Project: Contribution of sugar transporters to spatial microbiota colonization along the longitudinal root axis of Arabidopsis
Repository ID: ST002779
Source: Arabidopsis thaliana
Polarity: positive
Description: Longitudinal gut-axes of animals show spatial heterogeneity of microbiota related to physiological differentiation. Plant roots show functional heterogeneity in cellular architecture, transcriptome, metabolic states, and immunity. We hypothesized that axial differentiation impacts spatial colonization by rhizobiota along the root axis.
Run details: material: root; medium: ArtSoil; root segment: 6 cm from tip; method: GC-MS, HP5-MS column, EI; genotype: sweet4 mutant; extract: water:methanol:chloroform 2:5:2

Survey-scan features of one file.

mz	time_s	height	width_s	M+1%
170.0	306	2.0e3	1	-
174.0	306	1.9e3	1	-
227.0	306	1.5e3	1	-
100.0	310	1.3e4	2	-
99.0	310	9.0e3	2	-
141.0	310	7.8e3	1	-
157.0	310	6.5e3	1	20
102.0	310	4.0e3	2	-
64.9	310	2.9e3	2	-
175.0	310	1.7e3	1	-
122.9	310	1.6e3	2	-
162.0	310	1.2e4	1	-
166.0	310	1.1e4	1	14
94.5	310	1.0e4	1	-
137.0	310	1.0e4	1	-
138.0	310	1.0e4	1	-
208.0	310	8.0e3	1	23
81.0	310	6.4e3	2	-
115.0	310	5.5e3	2	-
111.0	310	4.8e3	1	-
121.0	310	4.3e3	1	16
156.0	310	3.7e3	2	-
139.0	310	3.3e3	1	-
237.0	310	1.5e3	1	24
98.1	311	9.2e3	1	-
68.0	311	1.6e3	3	-
89.0	312	9.9e3	1	-
159.0	312	7.2e3	1	-
160.0	313	1.7e3	2	-
144.0	313	1.7e3	2	-
142.0	313	1.8e3	2	-
221.0	314	2.1e3	2	-
173.1	316	3.9e3	1	19
133.0	317	1.3e4	2	-
192.0	317	3.8e3	1	-
178.1	317	2.0e3	1	-
193.0	317	1.5e3	2	-
99.1	318	4.8e3	2	-
204.1	320	5.2e3	1	-
189.0	320	2.7e3	1	-
129.0	320	2.1e3	4	-
159.1	321	1.0e4	1	20
116.0	321	3.1e3	2	-
198.0	321	2.6e3	1	-
220.0	321	1.8e3	1	-
91.0	321	1.0e4	3	-
112.0	321	4.0e3	2	-
121.0	323	2.5e3	1	-
170.0	323	1.7e3	2	-
121.9	323	1.5e3	3	-
216.1	323	1.3e4	1	23
125.0	323	1.2e4	1	-
156.0	323	1.0e4	1	-
137.0	323	9.2e3	1	18
90.0	323	8.4e3	1	-
96.0	323	7.7e3	2	-
87.1	323	7.4e3	2	-
61.0	323	7.4e3	2	-
105.0	323	7.2e3	2	-
231.0	323	6.2e3	1	14
124.0	323	6.2e3	1	-
102.0	323	3.9e3	3	-
181.0	323	3.8e3	1	18
111.0	323	3.3e3	2	-
92.0	323	3.0e3	3	-
62.0	323	2.5e3	3	-
95.0	323	1.8e3	2	-
117.0	323	7.9e3	3	-
66.9	324	4.0e3	4	-
150.0	324	3.4e3	3	-
228.0	324	1.8e3	1	-
115.0	324	4.6e3	3	-
101.0	324	4.4e3	3	-
207.0	325	1.1e4	2	19
251.0	325	3.1e3	1	26
265.0	325	1.1e4	1	27
205.0	325	7.9e3	1	-
249.0	325	6.5e3	1	27
175.0	325	5.3e3	1	21
177.0	325	2.7e3	1	-
206.0	325	2.2e3	1	-
178.9	325	1.6e3	1	-
262.1	325	4.9e3	1	-
159.0	325	4.6e3	2	-
189.0	325	3.2e3	2	-
174.0	325	1.5e3	1	-
140.0	326	2.5e3	2	-
160.0	326	7.3e3	2	20
146.1	327	6.2e3	16	-
198.0	328	1.6e3	2	-
216.0	328	1.1e4	1	17
93.0	328	7.5e3	1	11
61.0	328	5.7e3	2	-
119.0	329	5.2e3	2	-
89.0	329	1.2e4	1	-
173.0	329	2.1e3	1	-
121.1	331	5.0e3	1	15
112.1	331	5.5e3	2	-
99.1	332	1.3e4	1	-
98.1	332	1.0e4	1	-
